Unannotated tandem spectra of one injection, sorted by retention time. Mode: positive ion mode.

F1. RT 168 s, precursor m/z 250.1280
masses = [117.067, 140.054, 166.102, 180.082, 190.932, 193.052, 212.076, 213.092, 232.164, 250.126]
heights = [19, 8, 9, 8, 10, 8, 8, 8, 8, 100]

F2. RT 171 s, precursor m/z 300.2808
masses = [140.141, 162.972, 219.100, 222.110, 240.991, 244.225, 257.247, 263.733, 271.975, 300.277]
heights = [16, 9, 8, 43, 6, 6, 8, 8, 5, 100]

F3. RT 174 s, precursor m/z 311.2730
masses = [79.063, 124.075, 164.116, 165.109, 197.136, 209.107, 234.186, 252.197, 253.200, 309.146]
heights = [8, 11, 19, 9, 9, 8, 13, 100, 18, 11]

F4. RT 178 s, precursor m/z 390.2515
masses = [97.011, 131.087, 134.101, 147.079, 356.202, 358.218, 370.211, 372.235, 376.227, 388.229]
heights = [8, 9, 8, 10, 7, 19, 7, 42, 44, 100]

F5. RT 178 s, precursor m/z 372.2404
masses = [144.090, 152.053, 194.088, 204.081, 218.099, 220.074, 256.115, 283.128, 292.187, 307.997]
heights = [100, 83, 65, 89, 79, 85, 91, 69, 68, 62]

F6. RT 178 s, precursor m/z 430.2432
masses = [168.052, 250.192, 266.079, 267.105, 309.078, 351.143, 366.097, 383.124, 428.191, 430.239]
heights = [11, 11, 12, 11, 18, 12, 11, 14, 12, 100]

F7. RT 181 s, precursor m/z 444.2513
masses = [99.062, 184.075, 242.924, 424.217, 439.212, 441.235, 441.299, 442.202, 442.240, 444.247]
heights = [7, 7, 6, 10, 6, 11, 12, 10, 10, 100]

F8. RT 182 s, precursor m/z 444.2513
masses = [154.859, 175.080, 266.186, 267.188, 314.126, 363.178, 391.188, 415.220, 424.220, 444.245]
heights = [6, 6, 18, 6, 6, 6, 7, 6, 13, 100]

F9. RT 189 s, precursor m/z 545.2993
masses = [201.041, 328.260, 331.101, 401.179, 402.190, 442.212, 443.183, 471.218, 543.274, 545.294]
heights = [16, 13, 32, 26, 12, 16, 22, 43, 18, 100]

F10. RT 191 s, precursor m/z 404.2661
masses = [157.100, 188.055, 210.095, 224.112, 358.213, 374.213, 376.235, 388.232, 390.254, 402.214]
heights = [36, 28, 45, 80, 40, 33, 30, 100, 28, 28]

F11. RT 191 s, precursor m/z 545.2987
masses = [185.044, 275.076, 331.102, 332.100, 471.217, 472.222, 527.274, 542.263, 543.278, 545.295]
heights = [16, 10, 30, 10, 28, 17, 14, 12, 17, 100]

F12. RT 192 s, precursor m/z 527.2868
masses = [159.075, 184.073, 187.017, 191.141, 272.132, 378.106, 462.174, 491.294, 525.300, 527.279]
heights = [16, 29, 16, 15, 16, 17, 17, 17, 19, 100]

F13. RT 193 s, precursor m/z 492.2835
masses = [181.088, 190.056, 218.068, 328.208, 346.216, 347.219, 372.232, 373.236, 394.217, 492.278]
heights = [5, 6, 5, 6, 35, 8, 19, 15, 8, 100]

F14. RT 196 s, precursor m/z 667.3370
masses = [286.025, 353.174, 450.263, 457.201, 546.218, 554.242, 555.240, 642.279, 665.356, 667.331]
heights = [7, 7, 16, 9, 8, 32, 12, 9, 9, 100]

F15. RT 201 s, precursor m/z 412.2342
masses = [52.065, 162.102, 182.069, 231.107, 234.103, 299.097, 307.170, 375.219, 392.208, 412.229]
heights = [11, 9, 9, 9, 9, 9, 11, 10, 22, 100]

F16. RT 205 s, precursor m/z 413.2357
masses = [145.052, 180.975, 269.166, 309.169, 374.223, 376.232, 393.219, 410.232, 411.220, 413.232]
heights = [12, 11, 13, 12, 12, 14, 12, 33, 14, 100]

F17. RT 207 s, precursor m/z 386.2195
masses = [105.070, 125.042, 129.070, 133.101, 136.973, 157.108, 232.119, 347.684, 356.203, 372.236]
heights = [8, 7, 7, 9, 5, 8, 12, 6, 9, 100]

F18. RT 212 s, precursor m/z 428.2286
masses = [272.108, 329.153, 372.241, 388.233, 389.240, 410.212, 411.218, 412.212, 426.210, 428.223]
heights = [14, 13, 12, 10, 10, 100, 17, 16, 15, 81]

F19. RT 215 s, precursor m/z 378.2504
masses = [97.068, 171.120, 243.905, 257.917, 301.224, 304.112, 340.172, 344.202, 376.228, 378.245]
heights = [10, 9, 9, 9, 10, 9, 11, 14, 100, 52]

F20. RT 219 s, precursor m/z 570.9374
masses = [159.991, 316.927, 317.929, 318.926, 319.928, 320.919, 334.935, 336.934, 525.235, 536.023]
heights = [10, 100, 29, 32, 14, 11, 18, 14, 13, 10]

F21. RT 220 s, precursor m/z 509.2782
masses = [131.042, 162.059, 217.091, 261.084, 279.976, 308.151, 347.105, 351.148, 416.860, 509.271]
heights = [6, 6, 6, 8, 6, 8, 6, 5, 6, 100]

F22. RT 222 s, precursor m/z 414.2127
masses = [123.028, 126.109, 258.097, 258.211, 298.244, 360.189, 373.388, 396.199, 412.232, 414.207]
heights = [9, 8, 13, 11, 9, 9, 12, 19, 29, 100]

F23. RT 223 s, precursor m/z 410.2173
masses = [112.027, 128.918, 189.097, 333.155, 372.240, 373.241, 374.250, 390.246, 391.249, 410.212]
heights = [7, 7, 8, 7, 10, 19, 8, 9, 10, 100]

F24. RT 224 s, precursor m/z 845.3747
masses = [355.078, 373.090, 375.088, 436.137, 438.135, 450.154, 452.154, 454.147, 455.152, 456.147]
heights = [35, 59, 25, 33, 28, 34, 45, 100, 27, 55]

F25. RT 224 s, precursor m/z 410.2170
masses = [372.230, 373.240, 376.225, 389.227, 390.250, 396.194, 407.214, 407.242, 408.238, 410.214]
heights = [16, 14, 10, 12, 16, 10, 13, 14, 8, 100]

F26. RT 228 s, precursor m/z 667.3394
masses = [168.112, 210.072, 240.131, 305.145, 385.172, 437.191, 439.200, 450.257, 554.243, 555.245]
heights = [41, 38, 44, 71, 88, 94, 58, 48, 100, 56]

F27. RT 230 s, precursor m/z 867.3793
masses = [224.141, 234.191, 437.190, 452.208, 453.168, 453.302, 454.169, 455.171, 456.167, 457.172]
heights = [3, 3, 5, 3, 100, 3, 26, 12, 4, 3]

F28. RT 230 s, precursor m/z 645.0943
masses = [222.020, 343.186, 345.181, 366.093, 410.080, 411.084, 437.187, 609.112, 612.109, 645.090]
heights = [32, 15, 20, 13, 80, 19, 16, 92, 16, 100]

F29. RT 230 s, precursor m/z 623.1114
masses = [125.097, 164.017, 182.027, 183.027, 200.038, 201.038, 352.906, 437.204, 609.319, 623.106]
heights = [7, 29, 100, 16, 38, 9, 9, 11, 6, 57]

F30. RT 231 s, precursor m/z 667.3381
masses = [366.166, 385.174, 386.183, 437.187, 438.191, 457.187, 554.243, 555.245, 649.311, 667.334]
heights = [9, 10, 9, 11, 9, 11, 30, 11, 11, 100]

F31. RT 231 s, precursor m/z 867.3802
masses = [113.105, 258.074, 371.959, 437.184, 453.167, 454.171, 455.167, 456.169, 456.281, 819.266]
heights = [3, 3, 3, 5, 100, 32, 21, 4, 3, 3]

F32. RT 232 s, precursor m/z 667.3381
masses = [310.228, 337.184, 385.173, 450.267, 469.714, 503.326, 554.249, 555.247, 556.261, 667.332]
heights = [16, 9, 11, 13, 9, 9, 20, 11, 13, 100]

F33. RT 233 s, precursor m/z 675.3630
masses = [120.090, 180.085, 264.035, 340.224, 347.097, 437.191, 438.194, 513.311, 663.786, 675.358]
heights = [7, 7, 7, 8, 7, 36, 7, 27, 7, 100]

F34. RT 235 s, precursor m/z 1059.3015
masses = [609.108, 610.113, 611.109, 612.110, 613.113, 645.086, 646.093, 647.083, 648.088, 649.076]
heights = [60, 10, 34, 8, 8, 100, 36, 69, 18, 30]

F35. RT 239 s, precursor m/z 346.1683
masses = [158.998, 243.132, 257.172, 262.901, 265.135, 267.204, 287.104, 290.092, 307.188, 313.174]
heights = [47, 47, 51, 46, 100, 42, 46, 51, 45, 42]

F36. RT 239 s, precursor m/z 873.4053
masses = [369.095, 387.104, 388.108, 389.104, 450.154, 451.150, 452.153, 468.162, 469.165, 470.160]
heights = [31, 56, 27, 22, 92, 33, 57, 100, 29, 33]

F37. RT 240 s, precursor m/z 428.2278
masses = [124.996, 201.087, 202.103, 218.071, 268.921, 308.179, 331.068, 349.091, 380.206, 428.225]
heights = [8, 16, 9, 8, 8, 8, 10, 9, 9, 100]

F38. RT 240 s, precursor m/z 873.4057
masses = [335.108, 369.095, 371.095, 387.106, 389.106, 450.153, 451.154, 452.151, 468.161, 470.161]
heights = [17, 39, 22, 45, 21, 72, 26, 32, 100, 43]

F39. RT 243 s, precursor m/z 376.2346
masses = [105.066, 114.044, 133.099, 230.134, 301.996, 326.194, 344.203, 358.223, 374.216, 376.231]
heights = [7, 5, 6, 5, 5, 6, 14, 15, 7, 100]

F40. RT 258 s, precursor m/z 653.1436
masses = [160.020, 264.029, 373.900, 374.140, 376.120, 377.124, 418.128, 619.156, 651.345, 653.141]
heights = [13, 30, 9, 10, 48, 12, 21, 11, 11, 100]

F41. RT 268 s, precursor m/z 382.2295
masses = [201.135, 258.147, 279.171, 286.140, 296.171, 302.112, 308.172, 319.164, 342.121, 382.226]
heights = [4, 4, 5, 4, 4, 5, 4, 9, 4, 100]

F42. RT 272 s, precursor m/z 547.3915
masses = [250.180, 251.184, 363.261, 382.225, 462.359, 469.175, 503.257, 544.337, 545.344, 547.384]
heights = [55, 16, 18, 15, 11, 11, 14, 28, 20, 100]

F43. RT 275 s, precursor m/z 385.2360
masses = [195.118, 240.989, 244.113, 294.178, 329.180, 382.226, 382.726, 383.230, 383.727, 385.235]
heights = [9, 8, 9, 8, 8, 80, 100, 39, 14, 17]

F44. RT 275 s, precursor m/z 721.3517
masses = [179.118, 222.186, 250.180, 251.181, 264.169, 363.264, 364.264, 547.385, 548.383, 708.475]
heights = [7, 22, 100, 13, 28, 76, 9, 43, 15, 9]

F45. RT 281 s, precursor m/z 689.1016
masses = [264.031, 265.034, 410.079, 411.083, 412.076, 651.120, 652.134, 653.115, 687.098, 689.094]
heights = [44, 20, 56, 23, 20, 34, 22, 27, 100, 92]

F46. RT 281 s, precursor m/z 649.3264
masses = [209.128, 226.947, 288.930, 315.203, 360.887, 552.769, 575.267, 621.338, 646.315, 649.320]
heights = [12, 19, 11, 11, 13, 11, 12, 12, 14, 100]

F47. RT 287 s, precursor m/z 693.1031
masses = [264.029, 412.074, 414.069, 652.126, 653.119, 654.120, 655.121, 689.094, 690.098, 691.093]
heights = [24, 47, 18, 23, 51, 54, 22, 66, 89, 100]

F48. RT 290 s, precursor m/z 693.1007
masses = [264.031, 410.081, 412.078, 413.076, 652.125, 653.123, 654.121, 689.096, 690.098, 691.093]
heights = [30, 18, 32, 16, 14, 31, 19, 61, 77, 100]

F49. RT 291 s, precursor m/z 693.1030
masses = [264.033, 265.035, 410.080, 412.078, 413.079, 653.120, 654.121, 689.097, 690.098, 691.095]
heights = [42, 20, 27, 57, 20, 39, 22, 100, 86, 81]

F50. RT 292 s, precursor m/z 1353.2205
masses = [651.118, 652.125, 653.119, 669.125, 687.099, 688.102, 689.092, 690.102, 691.087, 692.099]
heights = [42, 8, 13, 8, 74, 30, 100, 16, 17, 16]

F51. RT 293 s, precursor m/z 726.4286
masses = [182.032, 316.158, 355.997, 362.155, 362.215, 450.020, 452.008, 691.063, 693.056, 726.420]
heights = [8, 6, 7, 6, 8, 7, 9, 10, 7, 100]

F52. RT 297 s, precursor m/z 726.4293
masses = [299.137, 316.164, 317.165, 362.211, 387.200, 405.254, 451.266, 526.274, 590.333, 726.421]
heights = [1, 5, 2, 4, 3, 2, 1, 2, 2, 100]

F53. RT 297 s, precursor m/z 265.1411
masses = [118.029, 131.004, 147.030, 156.033, 191.020, 203.022, 217.038, 256.135, 263.129, 265.137]
heights = [5, 7, 13, 7, 5, 6, 4, 9, 6, 100]

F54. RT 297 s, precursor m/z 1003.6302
masses = [513.303, 514.203, 514.306, 515.310, 543.139]
heights = [100, 2, 35, 11, 2]

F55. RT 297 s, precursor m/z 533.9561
masses = [112.021, 113.023, 129.049, 153.998, 187.979, 189.977, 327.129, 403.924, 407.919, 531.952]
heights = [43, 13, 55, 17, 44, 29, 14, 12, 12, 100]

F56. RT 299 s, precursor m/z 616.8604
masses = [265.142, 302.953, 371.695, 372.196, 372.695, 373.200, 373.687, 374.191, 565.157, 616.857]
heights = [8, 8, 100, 26, 12, 13, 9, 8, 7, 27]

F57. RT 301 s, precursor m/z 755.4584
masses = [135.120, 237.222, 265.138, 267.130, 429.765, 510.297, 510.801, 511.295, 511.811, 529.267]
heights = [8, 8, 37, 8, 15, 100, 39, 29, 11, 9]

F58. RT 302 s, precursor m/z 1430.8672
masses = [513.300, 551.156, 725.382, 726.422, 727.421, 727.604, 728.431, 729.427, 760.186, 1177.438]
heights = [7, 5, 4, 100, 44, 4, 12, 6, 4, 4]

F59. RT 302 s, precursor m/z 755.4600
masses = [251.199, 265.137, 329.268, 346.170, 355.240, 491.400, 510.294, 510.798, 511.302, 513.299]
heights = [14, 13, 11, 10, 9, 9, 100, 54, 51, 15]

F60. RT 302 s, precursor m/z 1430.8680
masses = [513.308, 514.307, 724.385, 726.421, 727.423, 728.427, 729.426, 842.562, 1035.104, 1226.019]
heights = [6, 6, 4, 100, 63, 14, 7, 4, 5, 5]

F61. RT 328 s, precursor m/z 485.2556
masses = [155.010, 313.274, 314.273, 315.284, 365.149, 371.160, 393.243, 423.213, 425.229, 449.270]
heights = [11, 100, 20, 6, 7, 6, 7, 9, 10, 9]

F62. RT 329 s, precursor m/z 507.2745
masses = [176.992, 195.005, 313.277, 326.136, 353.274, 395.036, 449.212, 504.351, 505.337, 507.270]
heights = [7, 12, 5, 4, 4, 4, 4, 5, 5, 100]

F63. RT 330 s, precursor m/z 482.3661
masses = [166.067, 229.044, 313.274, 314.278, 393.233, 423.215, 425.226, 449.269, 467.273, 482.359]
heights = [6, 6, 100, 14, 9, 16, 14, 13, 6, 14]

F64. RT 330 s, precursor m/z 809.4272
masses = [321.129, 323.127, 355.115, 356.120, 357.114, 358.116, 436.173, 437.174, 438.172, 439.172]
heights = [16, 7, 41, 8, 29, 6, 100, 23, 48, 13]

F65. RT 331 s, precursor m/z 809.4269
masses = [309.127, 321.128, 323.091, 355.116, 356.119, 357.114, 436.173, 437.177, 438.172, 439.172]
heights = [9, 22, 6, 46, 11, 24, 100, 39, 55, 9]

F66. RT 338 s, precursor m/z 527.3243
masses = [198.973, 271.018, 437.201, 441.049, 449.077, 451.087, 453.049, 524.385, 525.279, 527.320]
heights = [10, 7, 7, 8, 9, 10, 9, 9, 11, 100]

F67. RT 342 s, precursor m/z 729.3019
masses = [107.049, 252.170, 366.901, 475.281, 564.253, 613.273, 643.217, 653.936, 727.436, 729.298]
heights = [7, 6, 8, 6, 8, 7, 8, 7, 7, 100]

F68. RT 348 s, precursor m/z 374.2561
masses = [99.025, 119.071, 157.101, 179.079, 183.072, 324.194, 332.833, 342.225, 371.150, 372.162]
heights = [35, 33, 37, 37, 35, 34, 34, 100, 38, 77]

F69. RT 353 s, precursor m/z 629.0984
masses = [222.018, 350.095, 394.080, 396.077, 411.081, 551.120, 593.111, 594.135, 595.121, 629.094]
heights = [31, 9, 44, 28, 9, 9, 22, 9, 23, 100]

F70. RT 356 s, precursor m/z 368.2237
masses = [91.056, 189.072, 272.146, 288.924, 291.131, 291.226, 327.198, 328.216, 366.287, 368.220]
heights = [5, 4, 4, 4, 4, 4, 5, 5, 5, 100]

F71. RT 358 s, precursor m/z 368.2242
masses = [158.908, 185.021, 264.073, 287.174, 308.014, 327.198, 330.333, 365.202, 366.136, 368.220]
heights = [5, 4, 4, 5, 4, 10, 4, 4, 10, 100]

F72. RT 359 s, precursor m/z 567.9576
masses = [112.021, 152.004, 494.000, 495.995, 497.998, 529.974, 531.968, 533.972, 565.954, 567.950]
heights = [8, 5, 17, 14, 10, 20, 18, 14, 45, 100]

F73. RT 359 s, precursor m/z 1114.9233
masses = [495.999, 529.979, 531.971, 533.970, 565.951, 567.950, 568.954, 569.947, 570.949, 571.945]
heights = [29, 16, 35, 18, 38, 100, 22, 90, 21, 43]

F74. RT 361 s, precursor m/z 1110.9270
masses = [494.002, 495.998, 529.978, 531.975, 565.955, 566.959, 567.951, 568.955, 569.949, 571.945]
heights = [16, 13, 20, 20, 62, 16, 100, 22, 63, 15]

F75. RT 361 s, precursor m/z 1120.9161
masses = [531.974, 533.971, 535.968, 567.951, 568.955, 569.950, 570.951, 571.946, 572.950, 573.944]
heights = [28, 29, 21, 49, 23, 95, 34, 100, 30, 34]

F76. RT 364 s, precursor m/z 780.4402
masses = [149.077, 226.965, 233.081, 371.214, 489.760, 535.283, 599.269, 643.056, 752.424, 780.431]
heights = [2, 2, 2, 2, 2, 2, 2, 2, 3, 100]

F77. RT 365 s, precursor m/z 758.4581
masses = [134.096, 244.133, 245.134, 262.146, 283.201, 292.131, 315.165, 346.218, 515.322, 758.449]
heights = [10, 100, 15, 4, 4, 6, 3, 3, 14, 40]

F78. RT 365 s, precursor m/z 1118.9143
masses = [531.971, 533.972, 535.967, 567.950, 568.954, 569.948, 570.950, 571.947, 572.949, 573.943]
heights = [20, 24, 17, 61, 30, 100, 40, 64, 19, 19]

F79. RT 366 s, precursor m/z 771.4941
masses = [186.082, 283.197, 382.242, 423.231, 498.004, 532.262, 571.948, 725.429, 758.441, 771.484]
heights = [12, 9, 8, 9, 6, 7, 7, 7, 8, 100]

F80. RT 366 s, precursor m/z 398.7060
masses = [162.029, 282.127, 287.026, 291.136, 313.661, 322.657, 323.167, 333.125, 378.655, 398.700]
heights = [7, 6, 6, 6, 6, 8, 6, 6, 8, 100]

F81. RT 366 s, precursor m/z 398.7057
masses = [107.084, 141.064, 216.142, 217.053, 275.981, 291.042, 314.158, 322.658, 323.160, 396.259]
heights = [48, 43, 48, 41, 43, 43, 53, 100, 48, 52]

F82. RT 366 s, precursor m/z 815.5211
masses = [227.124, 272.044, 274.811, 314.214, 392.244, 438.258, 516.331, 624.309, 761.805, 815.511]
heights = [8, 6, 5, 6, 6, 6, 6, 7, 7, 100]

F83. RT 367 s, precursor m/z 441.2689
masses = [133.089, 155.095, 265.161, 331.209, 374.253, 375.247, 398.702, 399.715, 438.233, 441.264]
heights = [6, 6, 6, 6, 8, 6, 6, 10, 9, 100]

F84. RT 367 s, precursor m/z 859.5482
masses = [133.091, 166.131, 216.151, 271.129, 368.137, 372.171, 373.260, 398.711, 752.140, 859.537]
heights = [8, 7, 7, 7, 7, 10, 8, 8, 7, 100]

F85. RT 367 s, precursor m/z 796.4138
masses = [177.116, 375.135, 461.190, 509.174, 515.323, 529.432, 587.667, 711.092, 727.459, 796.406]
heights = [7, 7, 8, 7, 7, 8, 9, 8, 11, 100]

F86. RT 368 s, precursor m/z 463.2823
masses = [165.086, 219.099, 323.694, 402.181, 423.232, 452.285, 455.333, 460.273, 461.289, 463.279]
heights = [4, 10, 4, 3, 4, 5, 4, 6, 6, 100]

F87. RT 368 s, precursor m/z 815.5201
masses = [125.105, 146.067, 153.055, 220.137, 357.196, 371.157, 391.233, 442.221, 695.235, 815.515]
heights = [4, 4, 3, 4, 3, 3, 4, 4, 3, 100]

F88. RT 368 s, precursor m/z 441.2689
masses = [183.105, 257.103, 342.230, 374.250, 375.267, 398.702, 437.226, 438.199, 438.258, 441.265]
heights = [7, 7, 7, 13, 11, 7, 6, 7, 9, 100]

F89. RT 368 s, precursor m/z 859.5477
masses = [184.077, 232.140, 323.665, 395.943, 431.204, 515.322, 538.216, 570.308, 855.549, 859.541]
heights = [6, 3, 3, 3, 3, 4, 3, 3, 4, 100]

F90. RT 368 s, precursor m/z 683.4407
masses = [113.062, 176.085, 271.149, 460.277, 535.753, 580.760, 658.154, 658.843, 680.468, 683.435]
heights = [4, 5, 4, 4, 5, 5, 5, 4, 5, 100]

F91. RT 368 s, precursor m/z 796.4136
masses = [175.099, 194.019, 195.113, 330.160, 631.351, 671.846, 727.462, 793.531, 794.539, 796.407]
heights = [9, 9, 9, 9, 9, 10, 18, 23, 12, 100]

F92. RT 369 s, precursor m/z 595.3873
masses = [143.065, 145.085, 184.073, 257.144, 262.127, 419.249, 470.849, 483.224, 593.248, 595.379]
heights = [22, 8, 9, 8, 8, 8, 8, 8, 8, 100]

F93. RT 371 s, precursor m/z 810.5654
masses = [161.146, 247.203, 290.265, 298.887, 332.921, 350.165, 360.219, 390.190, 732.722, 810.560]
heights = [26, 55, 21, 23, 27, 23, 22, 23, 24, 100]

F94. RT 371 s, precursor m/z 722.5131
masses = [133.097, 158.964, 207.141, 311.153, 373.195, 546.303, 559.311, 632.716, 713.748, 722.506]
heights = [34, 50, 30, 30, 46, 31, 32, 39, 36, 100]

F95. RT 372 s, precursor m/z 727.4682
masses = [158.966, 271.152, 489.227, 638.265, 642.341, 681.106, 697.056, 701.124, 706.481, 727.460]
heights = [1, 1, 1, 1, 1, 1, 1, 1, 1, 100]

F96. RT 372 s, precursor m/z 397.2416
masses = [119.084, 155.070, 217.062, 273.168, 301.139, 357.256, 394.225, 394.730, 395.297, 397.239]
heights = [7, 7, 7, 10, 12, 8, 19, 8, 7, 100]

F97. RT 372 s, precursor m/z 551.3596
masses = [112.020, 143.063, 189.975, 191.976, 479.255, 503.197, 547.964, 548.967, 549.350, 551.354]
heights = [23, 31, 8, 7, 8, 7, 20, 20, 11, 100]

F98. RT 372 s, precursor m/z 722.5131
masses = [104.068, 127.146, 247.111, 248.223, 269.039, 447.041, 459.018, 641.355, 705.465, 722.505]
heights = [16, 14, 15, 16, 18, 18, 15, 23, 21, 100]

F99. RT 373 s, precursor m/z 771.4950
masses = [271.161, 346.907, 509.283, 554.777, 603.367, 754.718, 768.543, 769.479, 769.555, 771.487]
heights = [1, 1, 1, 1, 1, 1, 1, 1, 1, 100]

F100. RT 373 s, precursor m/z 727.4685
masses = [173.040, 208.087, 287.154, 387.207, 437.179, 483.214, 534.210, 641.349, 723.499, 727.460]
heights = [1, 1, 1, 1, 1, 1, 1, 2, 2, 100]

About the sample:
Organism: Cyanobacteria
Mass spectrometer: maXis
Preparation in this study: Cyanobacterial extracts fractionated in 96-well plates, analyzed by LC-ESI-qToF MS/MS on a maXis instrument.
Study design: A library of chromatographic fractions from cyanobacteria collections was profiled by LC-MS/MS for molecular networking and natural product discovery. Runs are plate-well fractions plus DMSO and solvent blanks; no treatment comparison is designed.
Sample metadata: method: LC-ESI-qToF MS/MS, maXis
Data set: Cyanobacteria
MassIVE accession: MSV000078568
